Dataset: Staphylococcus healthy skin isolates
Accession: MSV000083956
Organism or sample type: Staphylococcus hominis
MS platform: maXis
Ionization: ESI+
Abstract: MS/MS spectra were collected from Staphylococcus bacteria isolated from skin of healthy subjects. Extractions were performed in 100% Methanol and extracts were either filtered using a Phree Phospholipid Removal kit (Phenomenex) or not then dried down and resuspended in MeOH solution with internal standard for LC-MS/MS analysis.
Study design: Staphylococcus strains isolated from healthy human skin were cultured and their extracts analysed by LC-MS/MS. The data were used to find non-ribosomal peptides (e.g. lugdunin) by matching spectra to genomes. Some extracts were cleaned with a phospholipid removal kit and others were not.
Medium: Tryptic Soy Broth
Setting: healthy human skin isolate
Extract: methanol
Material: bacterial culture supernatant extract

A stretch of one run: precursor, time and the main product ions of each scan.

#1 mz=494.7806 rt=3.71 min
m/z|int (%)
116.074|27
221.101|22
229.155|100
240.081|24
247.158|30
251.147|25
263.144|39
269.097|84
362.175|17
373.123|17

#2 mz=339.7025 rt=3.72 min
m/z|int (%)
86.100|7
116.071|99
183.094|7
185.107|16
195.092|22
212.118|100
213.122|10
223.088|9
280.182|11
325.203|28

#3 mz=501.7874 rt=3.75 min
m/z|int (%)
116.067|19
185.167|13
213.164|35
217.136|20
229.157|100
230.158|18
245.127|15
286.195|13
296.198|18
383.234|47

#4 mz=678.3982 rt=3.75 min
m/z|int (%)
116.066|24
212.120|33
229.157|86
230.125|28
325.206|45
326.204|29
353.169|25
353.196|37
354.206|25
678.398|100

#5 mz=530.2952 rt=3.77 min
m/z|int (%)
86.093|13
116.071|15
129.106|16
155.074|16
229.156|100
230.160|11
231.155|11
244.134|15
383.229|12
530.301|55

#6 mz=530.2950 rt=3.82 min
m/z|int (%)
155.082|15
214.118|13
215.141|18
217.128|13
229.157|100
244.131|34
245.099|12
302.154|16
399.210|13
530.294|87

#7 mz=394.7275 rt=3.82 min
m/z|int (%)
170.059|16
219.116|16
223.142|100
224.148|17
229.155|27
251.144|17
257.108|16
269.158|20
279.138|46
378.198|38

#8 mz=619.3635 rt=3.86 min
m/z|int (%)
185.165|37
213.160|72
227.101|21
229.155|47
245.130|37
312.227|85
342.184|39
344.183|100
345.189|26
583.325|28

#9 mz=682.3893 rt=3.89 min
m/z|int (%)
195.114|25
227.105|17
229.160|52
230.115|53
245.117|22
263.131|33
340.160|31
360.194|100
361.192|33
653.338|20

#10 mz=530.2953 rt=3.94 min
m/z|int (%)
155.083|18
183.146|13
229.154|100
230.157|26
245.121|14
263.112|14
283.101|14
284.113|14
326.213|38
530.293|86

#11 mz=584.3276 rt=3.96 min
m/z|int (%)
116.072|26
183.150|27
227.104|27
229.155|64
241.151|31
244.128|29
342.173|34
344.182|100
345.187|34
360.192|52

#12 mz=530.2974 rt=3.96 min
m/z|int (%)
116.070|14
127.087|14
155.076|15
215.143|25
229.157|100
230.158|18
266.105|14
269.181|13
286.177|14
530.298|66

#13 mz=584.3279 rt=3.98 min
m/z|int (%)
116.071|55
118.090|53
183.151|59
229.151|100
230.118|71
242.150|94
259.119|69
326.211|78
360.193|98
469.256|83

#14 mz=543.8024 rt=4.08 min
m/z|int (%)
102.059|11
116.072|100
117.079|12
217.137|12
229.157|36
233.135|18
245.115|14
347.197|9
358.187|13
427.249|9

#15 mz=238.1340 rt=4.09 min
m/z|int (%)
105.036|7
121.078|11
139.068|5
145.077|2
163.076|10
178.159|3
189.111|2
195.088|2
209.109|3
238.133|100

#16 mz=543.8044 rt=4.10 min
m/z|int (%)
116.071|100
183.145|13
211.142|15
229.155|55
230.153|14
233.133|33
255.114|14
261.128|16
326.211|13
392.176|19

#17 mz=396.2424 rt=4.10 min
m/z|int (%)
167.077|14
183.151|31
212.119|61
229.113|22
229.155|100
230.171|19
277.131|12
325.208|45
331.191|13
353.199|33

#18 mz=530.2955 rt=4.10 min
m/z|int (%)
183.154|16
220.110|18
229.114|22
229.151|100
274.131|17
284.137|23
285.194|16
307.103|16
368.076|16
530.297|22

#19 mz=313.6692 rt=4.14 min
m/z|int (%)
116.071|38
178.062|9
183.152|8
188.042|8
200.163|9
206.058|26
273.135|100
274.137|22
301.129|43
302.133|7

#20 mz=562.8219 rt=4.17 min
m/z|int (%)
118.091|42
168.098|29
199.137|36
229.152|100
230.157|29
230.180|46
245.128|32
344.176|66
345.190|33
455.257|50

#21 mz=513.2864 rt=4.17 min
m/z|int (%)
171.150|44
195.113|35
199.140|41
215.143|27
229.153|41
245.120|100
246.115|42
255.117|29
284.127|27
359.192|33

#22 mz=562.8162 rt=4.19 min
m/z|int (%)
171.152|42
199.119|17
199.148|54
227.105|18
229.155|59
245.113|28
247.135|20
344.179|100
472.240|23
560.263|16

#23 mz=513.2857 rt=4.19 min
m/z|int (%)
120.082|22
136.075|14
199.149|21
215.134|24
229.130|16
229.158|26
242.147|17
245.114|100
246.126|21
402.199|14

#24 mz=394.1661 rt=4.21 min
m/z|int (%)
209.136|45
244.111|43
246.129|52
258.119|50
292.143|43
304.136|69
316.137|100
331.157|48
334.139|66
335.139|43

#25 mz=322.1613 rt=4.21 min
m/z|int (%)
218.132|34
245.123|13
246.160|22
248.087|8
274.132|9
274.158|34
275.157|13
303.186|7
306.221|7
322.164|100

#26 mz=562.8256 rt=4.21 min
m/z|int (%)
118.089|21
171.148|38
199.143|26
208.107|19
229.139|24
229.158|40
245.121|44
326.173|24
344.181|100
345.186|32

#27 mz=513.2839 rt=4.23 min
m/z|int (%)
120.078|33
132.102|25
195.110|33
199.140|33
228.115|26
229.156|46
245.059|27
245.113|100
258.167|28
455.301|27

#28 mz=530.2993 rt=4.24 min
m/z|int (%)
120.084|20
127.086|16
211.142|16
217.107|21
229.153|100
251.160|16
271.148|35
302.161|22
527.290|24
530.293|59

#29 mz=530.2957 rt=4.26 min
m/z|int (%)
98.987|12
229.154|100
238.121|13
255.081|12
284.136|12
293.172|12
297.220|12
400.203|13
483.243|15
528.258|13

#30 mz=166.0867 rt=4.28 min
m/z|int (%)
107.051|13
111.095|37
111.117|100
120.071|87
120.079|79
121.087|27
138.121|15

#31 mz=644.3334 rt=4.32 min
m/z|int (%)
229.155|100
230.112|9
230.159|15
255.115|13
283.117|14
340.185|16
344.164|11
360.189|8
493.251|8
644.338|23

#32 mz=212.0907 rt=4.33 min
m/z|int (%)
105.032|46
114.093|34
141.051|45
149.062|70
155.083|62
169.077|65
170.078|34
183.148|100
184.157|44
193.080|62

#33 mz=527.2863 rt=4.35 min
m/z|int (%)
116.069|7
200.073|31
229.156|38
230.157|10
271.131|10
283.112|7
299.047|5
299.103|8
299.139|100
300.142|9

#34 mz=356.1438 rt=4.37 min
m/z|int (%)
155.089|41
248.106|63
252.108|89
254.196|80
304.098|44
308.133|100
309.097|37
318.120|37
338.119|54
345.224|44

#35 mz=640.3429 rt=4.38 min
m/z|int (%)
183.150|55
211.137|62
229.156|39
245.129|38
287.149|61
288.145|48
315.140|47
326.209|89
394.140|42
525.269|100

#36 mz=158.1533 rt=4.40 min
m/z|int (%)
116.969|15
158.153|100

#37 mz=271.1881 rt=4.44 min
m/z|int (%)
151.115|6
202.015|13
211.149|6
251.144|13
269.175|10
271.190|100

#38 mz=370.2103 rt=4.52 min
m/z|int (%)
178.061|12
183.149|7
206.057|7
211.149|8
229.155|100
230.162|17
273.136|80
274.138|12
301.133|76
302.133|10

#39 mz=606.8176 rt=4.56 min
m/z|int (%)
136.077|25
203.135|15
227.112|16
230.111|100
245.123|29
279.149|14
304.082|20
337.225|18
345.176|16
520.103|15

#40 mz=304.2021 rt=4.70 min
m/z|int (%)
98.090|8
171.060|16
185.117|13
245.080|22
248.146|16
257.163|11
274.141|11
281.959|14
302.144|8
304.205|100

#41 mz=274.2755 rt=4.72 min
m/z|int (%)
95.015|13
198.971|14
213.180|12
233.126|5
255.103|9
256.247|12
257.276|14
268.990|8
270.975|8
274.278|100

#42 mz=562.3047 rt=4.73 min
m/z|int (%)
118.089|29
199.106|36
229.105|38
229.162|85
230.116|34
245.127|38
295.166|46
344.182|100
345.180|36
456.272|27

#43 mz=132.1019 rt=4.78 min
m/z|int (%)
86.097|29
87.095|10
132.104|100

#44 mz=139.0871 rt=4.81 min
m/z|int (%)
121.076|39
139.088|100

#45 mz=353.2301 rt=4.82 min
m/z|int (%)
101.068|13
116.070|27
189.117|19
228.204|18
252.125|16
289.125|14
307.053|14
308.000|15
351.217|13
353.230|100

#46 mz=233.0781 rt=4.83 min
m/z|int (%)
182.104|18
233.081|100

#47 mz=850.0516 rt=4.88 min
m/z|int (%)
201.123|7
293.158|8
541.941|7
543.964|10
563.950|9
655.988|15
675.973|21
808.000|100
809.009|21
850.046|44

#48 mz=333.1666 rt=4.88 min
m/z|int (%)
175.128|19
195.099|14
212.188|20
220.138|43
221.139|25
234.134|17
234.154|19
239.242|19
331.200|18
333.162|100

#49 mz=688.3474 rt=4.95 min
m/z|int (%)
211.141|26
229.151|22
250.061|20
268.070|25
326.211|52
327.216|25
335.148|100
364.149|29
460.206|22
573.252|30

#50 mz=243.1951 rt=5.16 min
m/z|int (%)
96.089|100
115.115|75
123.094|89
183.033|79
185.072|49
207.169|70
225.130|79

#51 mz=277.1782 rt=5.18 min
m/z|int (%)
82.023|13
132.108|15
137.096|14
191.113|18
192.959|12
235.051|20
237.120|18
257.027|9
258.137|11
277.175|100

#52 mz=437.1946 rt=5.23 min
m/z|int (%)
123.043|6
133.089|5
171.149|8
202.093|6
213.153|7
238.145|6
303.124|6
397.095|5
418.278|5
437.192|100

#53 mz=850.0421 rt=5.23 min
m/z|int (%)
248.915|11
437.177|11
655.956|10
675.963|15
723.971|9
807.945|15
808.008|100
808.936|10
808.999|27
850.046|66

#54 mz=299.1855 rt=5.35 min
m/z|int (%)
161.129|20
207.052|14
229.094|17
239.198|22
239.232|15
239.271|14
240.241|19
257.254|22
297.212|18
299.186|100

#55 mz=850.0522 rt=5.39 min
m/z|int (%)
245.940|12
269.947|12
393.106|9
424.033|9
563.961|10
675.979|12
675.999|15
807.996|100
841.820|10
850.055|26

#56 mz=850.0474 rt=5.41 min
m/z|int (%)
241.209|10
399.145|10
673.180|9
675.977|10
807.868|12
807.999|100
808.984|14
809.021|14
809.954|10
850.046|39

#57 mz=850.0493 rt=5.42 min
m/z|int (%)
185.071|9
245.936|10
356.227|9
359.944|11
675.952|17
675.986|19
807.857|7
807.989|100
809.008|21
850.051|39

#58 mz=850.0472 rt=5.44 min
m/z|int (%)
126.058|14
263.135|18
339.929|13
563.975|24
675.917|14
807.932|34
808.006|100
808.958|15
808.998|16
809.618|15

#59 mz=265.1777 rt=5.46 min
m/z|int (%)
124.079|65
181.132|89
189.118|61
207.137|62
210.053|50
227.111|100
241.011|73

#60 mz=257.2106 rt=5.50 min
m/z|int (%)
93.067|94
95.069|100
164.931|53
197.129|91
211.212|47
212.142|66
221.192|80
235.048|79
249.113|51

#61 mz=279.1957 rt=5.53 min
m/z|int (%)
87.102|8
116.074|9
193.128|14
205.077|10
219.077|9
220.064|9
233.135|8
267.902|8
277.190|11
279.194|100

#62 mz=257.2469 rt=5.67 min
m/z|int (%)
95.084|28
101.062|33
156.894|19
165.079|23
169.127|18
197.131|47
234.034|21
237.228|18
247.050|20
257.248|100

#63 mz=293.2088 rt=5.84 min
m/z|int (%)
115.918|7
235.135|4
241.921|7
258.751|5
258.978|6
291.262|7
293.205|100

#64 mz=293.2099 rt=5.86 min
m/z|int (%)
165.942|7
177.933|5
233.140|9
291.247|12
293.206|100

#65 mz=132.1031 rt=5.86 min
m/z|int (%)
86.096|19
87.095|12
132.104|100

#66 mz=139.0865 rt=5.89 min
m/z|int (%)
83.087|12
91.054|13
109.074|11
120.042|12
121.078|27
139.089|100

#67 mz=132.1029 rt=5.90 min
m/z|int (%)
86.055|9
86.073|11
86.094|92
87.101|9
132.104|100

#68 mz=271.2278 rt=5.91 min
m/z|int (%)
97.098|42
129.134|73
151.156|13
207.214|53
212.151|37
226.218|38
235.213|100

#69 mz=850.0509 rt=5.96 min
m/z|int (%)
245.939|13
266.255|16
299.912|14
339.951|17
349.993|14
675.912|13
675.985|34
808.003|100
808.063|25
809.016|40

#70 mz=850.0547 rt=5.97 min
m/z|int (%)
227.933|15
319.932|18
320.925|19
405.954|15
563.972|15
675.980|21
807.899|20
808.004|100
809.009|33
850.048|44

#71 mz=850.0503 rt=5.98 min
m/z|int (%)
236.962|13
319.942|19
431.947|14
543.976|15
561.960|15
675.968|16
807.921|19
808.007|100
808.985|33
850.040|69

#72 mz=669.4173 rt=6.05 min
m/z|int (%)
164.917|6
173.083|7
182.012|8
279.238|7
456.175|10
475.257|9
549.038|6
597.776|6
666.468|9
669.419|100

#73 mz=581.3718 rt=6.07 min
m/z|int (%)
132.110|7
171.062|6
183.093|8
328.204|8
337.235|6
344.182|7
463.220|6
525.384|7
543.087|6
581.370|100

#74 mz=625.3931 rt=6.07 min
m/z|int (%)
197.129|14
242.287|12
246.940|13
287.149|13
291.061|13
317.204|13
622.026|100
622.981|21
623.038|23
625.395|35

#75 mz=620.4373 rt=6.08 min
m/z|int (%)
223.002|35
270.987|46
274.909|31
274.930|51
381.958|31
413.981|31
455.992|54
477.992|35
540.009|63
620.446|100

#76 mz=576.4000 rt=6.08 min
m/z|int (%)
110.075|26
183.132|31
233.186|41
242.279|27
255.936|32
299.166|100
317.163|23
331.081|25
491.079|23
559.394|24

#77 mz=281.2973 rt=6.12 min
m/z|int (%)
281.296|100
281.706|4

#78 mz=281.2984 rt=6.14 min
m/z|int (%)
148.883|18
164.925|12
185.151|14
216.872|5
222.225|13
223.197|15
261.226|18
281.294|100

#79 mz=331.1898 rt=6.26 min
m/z|int (%)
137.099|7
165.926|10
207.028|7
213.155|9
256.041|7
268.900|14
270.278|7
275.125|26
329.280|4
331.185|100

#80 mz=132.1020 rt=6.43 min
m/z|int (%)
86.097|25
132.103|100

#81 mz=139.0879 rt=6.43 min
m/z|int (%)
98.983|14
121.075|23
139.090|100

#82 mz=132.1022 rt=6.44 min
m/z|int (%)
86.078|9
86.098|42
132.106|100

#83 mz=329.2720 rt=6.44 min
m/z|int (%)
189.158|65
219.105|100
253.206|69
260.086|65
263.230|85
265.264|76
267.048|95
307.216|93
310.311|82
323.055|98

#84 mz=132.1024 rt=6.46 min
m/z|int (%)
86.100|70
132.101|100

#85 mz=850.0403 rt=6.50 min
m/z|int (%)
224.970|13
339.876|13
340.924|13
421.192|14
471.953|14
693.995|15
807.999|100
809.008|37
810.031|18
850.052|31

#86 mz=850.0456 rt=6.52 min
m/z|int (%)
366.159|10
381.314|12
420.170|15
451.952|11
566.977|11
675.977|20
807.916|15
807.999|100
809.015|19
850.046|56

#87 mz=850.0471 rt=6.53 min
m/z|int (%)
230.114|12
236.951|12
252.972|12
277.984|12
320.912|13
339.927|14
541.248|14
563.961|11
574.021|11
808.007|100

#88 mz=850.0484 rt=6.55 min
m/z|int (%)
227.923|13
234.964|11
348.960|12
543.964|11
563.972|12
675.971|11
676.002|14
808.004|100
809.009|34
850.042|36

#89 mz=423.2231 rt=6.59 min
m/z|int (%)
184.095|69
198.141|74
212.068|71
212.098|63
213.107|76
257.029|100
323.232|67
331.183|99
376.126|60
421.237|82

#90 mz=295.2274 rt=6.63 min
m/z|int (%)
173.158|12
189.924|7
195.135|8
197.982|11
221.130|18
235.136|9
253.049|3
293.224|17
295.230|100

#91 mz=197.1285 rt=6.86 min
m/z|int (%)
100.075|6
169.133|7
190.992|6
197.131|100

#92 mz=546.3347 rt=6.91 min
m/z|int (%)
263.047|46
319.111|48
375.176|89
376.101|12
376.180|18
431.217|30
431.247|47
432.231|15
487.304|100
488.293|23

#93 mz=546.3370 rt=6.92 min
m/z|int (%)
263.048|68
264.047|12
319.116|42
375.172|56
376.170|14
393.184|10
431.235|35
487.254|11
487.299|100
488.302|17

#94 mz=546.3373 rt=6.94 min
m/z|int (%)
263.015|24
263.050|31
263.143|14
319.105|59
375.175|98
376.177|16
431.173|15
431.232|34
487.293|100
488.299|33

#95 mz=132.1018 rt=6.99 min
m/z|int (%)
86.095|23
116.060|8
122.967|9
132.105|100

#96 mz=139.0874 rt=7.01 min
m/z|int (%)
80.941|12
121.077|15
139.090|100

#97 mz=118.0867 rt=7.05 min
m/z|int (%)
112.958|13
118.088|100

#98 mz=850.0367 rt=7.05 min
m/z|int (%)
248.918|27
268.913|24
319.942|18
543.962|21
583.967|20
675.996|26
807.968|73
808.008|100
809.025|30
850.034|62

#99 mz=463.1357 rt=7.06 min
m/z|int (%)
133.932|32
167.056|30
223.063|100
225.052|71
286.018|34
297.080|41
298.089|34
299.063|71
300.047|26
359.028|26

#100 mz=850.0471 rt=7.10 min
m/z|int (%)
247.931|12
254.969|14
308.961|15
524.090|13
543.976|13
656.961|13
808.002|100
808.978|16
809.006|14
850.047|28

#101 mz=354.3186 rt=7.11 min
m/z|int (%)
96.970|28
117.074|53
129.060|47
145.986|16
245.228|20
301.120|82
313.292|92
331.294|100
332.273|36
332.306|35

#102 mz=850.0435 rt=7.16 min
m/z|int (%)
217.094|19
267.010|23
308.919|25
339.932|22
416.899|24
462.018|19
807.903|29
808.009|100
809.001|39
850.050|26

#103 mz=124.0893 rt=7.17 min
m/z|int (%)
123.060|18
123.141|4
123.959|16
124.087|100

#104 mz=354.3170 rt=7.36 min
m/z|int (%)
100.074|21
119.057|18
155.070|28
222.872|20
278.130|17
313.278|21
325.073|18
331.303|100
349.313|27
354.312|71

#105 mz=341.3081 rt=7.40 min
m/z|int (%)
87.090|30
97.004|23
125.135|27
139.156|20
317.264|20
323.284|23
323.302|23
323.332|19
326.010|20
341.308|100

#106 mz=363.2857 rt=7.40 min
m/z|int (%)
149.129|17
184.983|11
343.267|15
363.290|100

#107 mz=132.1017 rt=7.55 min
m/z|int (%)
86.099|61
116.971|11
127.051|17
132.103|100

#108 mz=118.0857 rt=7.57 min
m/z|int (%)
118.089|100
118.342|4

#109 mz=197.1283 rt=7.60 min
m/z|int (%)
91.051|15
124.090|16
169.134|18
197.132|100

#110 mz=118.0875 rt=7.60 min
m/z|int (%)
117.962|8
118.087|100
118.107|15

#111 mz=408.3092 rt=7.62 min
m/z|int (%)
140.979|42
149.090|48
164.101|64
178.122|58
206.139|40
220.161|45
236.165|79
250.171|100
266.169|46
389.290|49

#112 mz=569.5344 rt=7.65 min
m/z|int (%)
117.074|6
131.095|7
190.902|4
239.127|5
315.198|5
317.229|5
335.260|5
457.262|4
489.240|6
569.530|100

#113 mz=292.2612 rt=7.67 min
m/z|int (%)
218.864|100
273.132|85

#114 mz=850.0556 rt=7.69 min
m/z|int (%)
245.944|14
317.932|15
381.987|14
675.917|15
675.954|18
695.953|14
695.991|14
808.003|100
808.998|37
850.044|59

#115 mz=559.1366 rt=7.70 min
m/z|int (%)
223.061|50
226.037|48
228.824|49
251.026|51
262.175|46
351.939|48
357.072|53
372.097|100
373.102|68
491.270|52

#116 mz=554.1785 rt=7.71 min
m/z|int (%)
190.894|21
223.068|51
225.047|33
297.076|40
299.060|32
300.062|29
315.177|23
355.060|44
371.105|100
372.096|31

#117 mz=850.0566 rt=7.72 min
m/z|int (%)
175.989|19
297.931|18
299.927|17
543.359|14
543.928|15
695.002|15
807.999|100
808.993|16
809.036|15
850.063|59

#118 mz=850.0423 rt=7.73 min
m/z|int (%)
293.116|17
319.945|16
391.952|20
494.000|16
543.952|16
676.006|18
807.865|25
807.996|100
808.993|24
850.050|50
